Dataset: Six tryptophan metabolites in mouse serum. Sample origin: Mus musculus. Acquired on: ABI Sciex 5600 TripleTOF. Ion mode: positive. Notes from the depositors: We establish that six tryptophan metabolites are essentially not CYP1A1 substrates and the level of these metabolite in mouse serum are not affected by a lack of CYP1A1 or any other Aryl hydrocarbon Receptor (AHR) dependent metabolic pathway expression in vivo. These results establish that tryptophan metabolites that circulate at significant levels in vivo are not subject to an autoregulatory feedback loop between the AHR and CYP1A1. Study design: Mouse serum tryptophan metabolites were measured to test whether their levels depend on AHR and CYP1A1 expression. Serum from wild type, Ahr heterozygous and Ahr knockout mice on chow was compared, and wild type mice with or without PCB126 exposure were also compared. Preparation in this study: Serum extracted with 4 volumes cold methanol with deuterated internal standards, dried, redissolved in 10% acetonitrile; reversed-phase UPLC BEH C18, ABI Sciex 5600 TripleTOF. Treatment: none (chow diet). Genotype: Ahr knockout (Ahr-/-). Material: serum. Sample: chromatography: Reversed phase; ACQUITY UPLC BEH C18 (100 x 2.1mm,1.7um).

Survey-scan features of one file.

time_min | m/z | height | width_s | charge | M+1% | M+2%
10.45 | 978.0281 | 3.8e2 | 16 | 1 | 98 | -
10.45 | 980.1344 | 3.7e2 | 18 | - | - | -
10.45 | 981.7776 | 2.6e2 | 18 | - | - | -
10.45 | 978.3572 | 2.3e2 | 23 | - | - | -
10.49 | 353.2474 | 1.1e3 | 13 | - | - | -
10.49 | 355.1729 | 8.4e2 | 16 | - | - | -
10.49 | 993.2567 | 3.9e2 | 21 | - | - | -
10.49 | 445.2574 | 3.6e2 | 31 | - | - | -
10.49 | 958.6856 | 3.1e2 | 13 | - | - | -
10.49 | 979.3573 | 2.7e2 | 28 | - | - | -
10.49 | 991.0339 | 2.5e2 | 10 | - | - | -
10.49 | 427.2325 | 2.3e2 | 31 | - | - | -
10.49 | 994.4731 | 2.2e2 | 21 | - | - | -
10.53 | 948.7988 | 1.4e3 | 8 | - | - | -
10.53 | 387.2003 | 6.4e2 | 10 | - | - | -
10.53 | 966.5779 | 6.2e2 | 13 | - | - | -
10.53 | 405.2622 | 4.3e2 | 23 | - | - | -
10.53 | 213.1467 | 2.2e2 | 16 | - | - | -
10.58 | 269.1356 | 2.6e2 | 26 | - | - | -
10.62 | 974.6887 | 1.2e3 | 16 | - | - | -
10.62 | 974.5778 | 1.2e3 | 26 | - | - | -
10.62 | 986.5888 | 1.1e3 | 8 | - | - | -
10.62 | 973.4723 | 9.5e2 | 8 | - | - | -
10.62 | 974.1355 | 7.2e2 | 13 | 3 | 162 | -
10.71 | 221.1509 | 8.2e2 | 13 | - | - | -
10.71 | 61.0391 | 1.9e2 | 28 | - | - | -
10.75 | 584.2618 | 1.4e3 | 8 | - | - | -
10.75 | 415.2288 | 5.9e2 | 13 | - | - | -
10.75 | 335.2193 | 4.0e2 | 21 | - | - | -
10.79 | 158.9610 | 8.3e2 | 23 | - | - | -
10.79 | 482.2907 | 8.0e2 | 10 | - | - | -
10.79 | 522.2857 | 7.5e2 | 10 | - | - | -
10.84 | 457.3280 | 2.6e2 | 13 | - | - | -
10.84 | 496.2742 | 1.9e2 | 16 | - | - | -
10.92 | 213.1474 | 1.4e3 | 10 | - | - | -
10.97 | 405.2626 | 6.8e2 | 13 | - | - | -
10.97 | 572.2166 | 6.3e2 | 16 | - | - | -
10.97 | 387.2525 | 5.7e2 | 8 | - | - | -
10.97 | 520.2662 | 4.6e2 | 21 | - | - | -
10.97 | 427.2418 | 4.4e2 | 8 | - | - | -
10.97 | 280.1111 | 4.0e2 | 18 | - | - | -
10.97 | 613.2422 | 3.6e2 | 18 | - | - | -
10.97 | 285.1081 | 3.2e2 | 8 | - | - | -
10.97 | 320.1639 | 2.7e2 | 21 | - | - | -
10.97 | 281.1093 | 2.3e2 | 16 | - | - | -
11.01 | 533.3239 | 1.2e3 | 18 | - | - | -
11.01 | 554.2451 | 1.0e3 | 16 | - | - | -
11.01 | 226.1800 | 3.1e2 | 16 | - | - | -
11.01 | 618.2173 | 2.1e2 | 18 | - | - | -
11.01 | 808.5737 | 1.9e2 | 18 | - | - | -
11.01 | 211.1315 | 1.3e2 | 21 | - | - | -
11.05 | 846.5406 | 1.3e3 | 16 | - | - | -
11.05 | 651.3826 | 1.3e3 | 13 | - | - | -
11.05 | 458.7683 | 1.1e3 | 13 | 2 | 37 | -
11.05 | 353.2464 | 8.5e2 | 23 | 1 | 36 | -
11.05 | 471.3112 | 8.3e2 | 10 | - | - | -
11.05 | 229.1435 | 7.0e2 | 10 | - | - | -
11.05 | 274.1379 | 6.1e2 | 16 | - | - | -
11.05 | 372.2592 | 6.1e2 | 16 | - | - | -
11.05 | 392.2283 | 5.7e2 | 21 | - | - | -
11.05 | 445.2590 | 3.7e2 | 16 | - | - | -
11.05 | 413.2651 | 3.0e2 | 28 | - | - | -
11.05 | 968.5764 | 2.3e2 | 21 | - | - | -
11.10 | 504.2371 | 1.3e3 | 16 | - | - | -
11.10 | 642.3961 | 1.3e3 | 16 | - | - | -
11.10 | 378.8824 | 1.3e3 | 10 | - | - | -
11.10 | 375.2000 | 1.2e3 | 18 | - | - | -
11.10 | 552.2421 | 8.4e2 | 16 | - | - | -
11.10 | 534.3229 | 8.3e2 | 16 | - | - | -
11.10 | 251.1250 | 7.2e2 | 26 | - | - | -
11.10 | 275.1274 | 7.1e2 | 16 | - | - | -
11.10 | 438.2495 | 6.7e2 | 16 | 2 | 75 | -
11.10 | 509.2199 | 5.4e2 | 16 | - | - | -
11.10 | 83.9964 | 3.9e2 | 26 | - | - | -
11.10 | 140.0675 | 3.4e2 | 28 | - | - | -
11.10 | 295.1480 | 3.3e2 | 13 | - | - | -
11.10 | 309.2047 | 2.5e2 | 21 | - | - | -
11.14 | 283.1528 | 1.0e3 | 21 | - | - | -
11.14 | 409.1827 | 8.0e2 | 18 | - | - | -
11.27 | 456.2642 | 5.5e2 | 18 | - | - | -
11.31 | 309.1671 | 5.5e2 | 18 | - | - | -
11.31 | 279.1575 | 3.8e2 | 31 | - | - | -
11.35 | 311.1449 | 1.3e3 | 13 | - | - | -
11.40 | 387.2530 | 6.9e2 | 23 | - | - | -
11.40 | 453.2106 | 6.5e2 | 23 | - | - | -
11.40 | 881.4933 | 4.6e2 | 16 | - | - | -
11.44 | 875.4909 | 6.2e2 | 16 | - | - | -
11.48 | 401.2168 | 1.2e3 | 23 | - | - | -
11.48 | 351.1779 | 7.3e2 | 16 | - | - | -
11.48 | 808.5735 | 4.8e2 | 10 | - | - | -
11.53 | 275.1257 | 1.2e3 | 16 | - | - | -
11.53 | 249.1857 | 8.1e2 | 13 | - | - | -
11.53 | 118.0862 | 7.8e2 | 13 | - | - | -
11.53 | 464.2810 | 7.7e2 | 28 | - | - | -
11.53 | 482.2895 | 6.2e2 | 13 | - | - | -
11.53 | 253.1436 | 5.7e2 | 28 | - | - | -
11.57 | 457.3300 | 1.2e3 | 16 | - | - | -
11.57 | 323.1818 | 4.4e2 | 28 | - | - | -
11.61 | 487.3048 | 1.3e3 | 8 | 1 | 26 | -
11.61 | 158.9609 | 7.6e2 | 44 | - | - | -
11.61 | 130.9656 | 5.1e2 | 78 | - | - | -
11.61 | 268.1883 | 4.6e2 | 8 | - | - | -
11.61 | 351.2149 | 3.9e2 | 21 | - | - | -
11.61 | 193.1591 | 2.2e2 | 16 | - | - | -
11.61 | 208.9438 | 1.5e2 | 18 | - | - | -
11.61 | 149.0236 | 9.1e1 | 23 | - | - | -
11.66 | 511.3022 | 7.0e2 | 18 | - | - | -
11.66 | 560.2595 | 2.2e2 | 13 | - | - | -
11.66 | 325.2007 | 1.8e2 | 18 | - | - | -
11.66 | 249.1491 | 1.3e2 | 21 | - | - | -
11.70 | 342.1131 | 1.1e3 | 10 | - | - | -
11.70 | 371.2076 | 7.7e2 | 10 | - | - | -
11.70 | 158.1536 | 5.2e2 | 10 | - | - | -
11.70 | 185.1165 | 3.4e2 | 10 | - | - | -
11.70 | 253.1797 | 1.5e2 | 21 | - | - | -
11.74 | 251.1256 | 9.5e2 | 10 | - | - | -
11.74 | 295.1889 | 4.5e2 | 18 | - | - | -
11.74 | 213.1475 | 1.5e2 | 23 | - | - | -
11.79 | 309.2015 | 2.2e2 | 13 | - | - | -
11.79 | 411.2452 | 2.0e2 | 10 | - | - | -
11.79 | 422.7681 | 2.0e2 | 18 | - | - | -
11.87 | 61.0392 | 1.6e2 | 65 | - | - | -
11.87 | 53.0132 | 1.2e2 | 34 | - | - | -
11.92 | 98.9603 | 1.5e2 | 36 | - | - | -
11.96 | 461.2720 | 1.4e3 | 18 | - | - | -
11.96 | 261.1464 | 1.4e3 | 16 | - | - | -
11.96 | 489.3198 | 9.8e2 | 16 | 1 | 46 | -
11.96 | 497.3231 | 7.3e2 | 10 | - | - | -
11.96 | 499.2988 | 5.7e2 | 16 | - | - | -
11.96 | 421.3075 | 5.4e2 | 13 | - | - | -
11.96 | 345.2057 | 3.4e2 | 13 | - | - | -
11.96 | 477.2877 | 2.8e2 | 21 | - | - | -
11.96 | 369.2254 | 2.5e2 | 26 | - | - | -
12.00 | 405.2628 | 9.4e2 | 16 | - | - | -
12.00 | 343.2641 | 9.3e2 | 16 | - | - | -
12.00 | 369.1875 | 8.0e2 | 10 | - | - | -
12.00 | 239.1639 | 6.0e2 | 31 | - | - | -
12.00 | 511.3021 | 5.4e2 | 13 | - | - | -
12.00 | 485.3242 | 4.8e2 | 16 | - | - | -
12.00 | 337.2438 | 2.8e2 | 13 | - | - | -
12.00 | 381.1901 | 2.1e2 | 18 | - | - | -
12.00 | 162.0758 | 2.0e2 | 41 | - | - | -
12.00 | 441.2490 | 2.0e2 | 23 | - | - | -
12.00 | 437.2361 | 1.6e2 | 18 | - | - | -
12.04 | 425.3073 | 6.9e2 | 18 | - | - | -
12.04 | 325.1607 | 4.0e2 | 8 | - | - | -
12.04 | 140.0675 | 1.8e2 | 36 | - | - | -
12.04 | 367.2064 | 1.7e2 | 18 | - | - | -
12.09 | 297.1663 | 6.0e2 | 36 | - | - | -
12.09 | 335.1232 | 5.7e2 | 21 | - | - | -
12.09 | 323.1821 | 5.5e2 | 26 | - | - | -
12.09 | 473.2863 | 5.3e2 | 16 | - | - | -
12.09 | 377.2287 | 4.7e2 | 21 | - | - | -
12.09 | 226.1796 | 3.4e2 | 16 | - | - | -
12.09 | 266.1721 | 3.3e2 | 23 | - | - | -
12.09 | 565.3383 | 3.3e2 | 13 | - | - | -
12.09 | 371.3606 | 3.1e2 | 13 | - | - | -
12.09 | 518.3201 | 3.0e2 | 16 | - | - | -
12.09 | 307.1856 | 2.8e2 | 18 | - | - | -
12.09 | 229.1971 | 2.3e2 | 18 | - | - | -
12.09 | 217.1042 | 2.2e2 | 21 | - | - | -
12.09 | 621.3069 | 2.2e2 | 21 | - | - | -
12.09 | 603.2896 | 2.1e2 | 16 | - | - | -
12.13 | 455.3139 | 9.9e2 | 18 | - | - | -
12.13 | 221.1526 | 6.4e2 | 10 | - | - | -
12.13 | 467.2240 | 4.4e2 | 21 | - | - | -
12.13 | 413.2641 | 4.2e2 | 16 | - | - | -
12.13 | 263.1627 | 2.5e2 | 18 | - | - | -
12.13 | 126.9621 | 2.2e2 | 31 | - | - | -
12.13 | 321.1668 | 1.4e2 | 21 | - | - | -
12.13 | 136.1119 | 1.0e2 | 18 | - | - | -
12.17 | 339.1763 | 8.4e2 | 18 | - | - | -
12.17 | 124.0863 | 2.0e2 | 41 | - | - | -
12.22 | 397.2181 | 1.4e3 | 18 | - | - | -
12.22 | 471.3089 | 9.4e2 | 13 | - | - | -
12.22 | 335.1825 | 8.8e2 | 13 | - | - | -
12.26 | 353.1564 | 1.2e3 | 10 | - | - | -
12.26 | 291.1563 | 7.0e2 | 18 | - | - | -
12.26 | 490.2276 | 4.2e2 | 21 | - | - | -
12.26 | 366.1386 | 3.7e2 | 26 | - | - | -
12.35 | 436.2518 | 9.1e2 | 18 | - | - | -
12.39 | 484.2909 | 1.4e3 | 18 | - | - | -
12.39 | 433.2421 | 1.3e3 | 23 | - | - | -
12.39 | 453.3347 | 9.1e2 | 18 | - | - | -
12.39 | 279.1552 | 6.5e2 | 18 | - | - | -
12.39 | 236.1638 | 3.3e2 | 23 | - | - | -
12.39 | 233.1137 | 2.0e2 | 41 | - | - | -
12.43 | 518.3229 | 8.6e2 | 10 | - | - | -
12.43 | 387.1787 | 7.8e2 | 10 | - | - | -
12.43 | 465.2772 | 5.2e2 | 13 | - | - | -
12.43 | 251.1624 | 3.1e2 | 13 | - | - | -
12.43 | 477.2823 | 2.6e2 | 16 | - | - | -
12.48 | 430.2519 | 1.3e3 | 16 | - | - | -
12.48 | 522.2843 | 8.4e2 | 8 | - | - | -
12.48 | 521.3416 | 8.1e2 | 8 | - | - | -
12.48 | 213.1094 | 7.4e2 | 85 | - | - | -
12.48 | 360.1817 | 5.4e2 | 13 | - | - | -
12.48 | 331.2624 | 5.1e2 | 21 | - | - | -
12.48 | 511.2892 | 5.1e2 | 26 | - | - | -
12.48 | 351.2177 | 4.9e2 | 23 | - | - | -
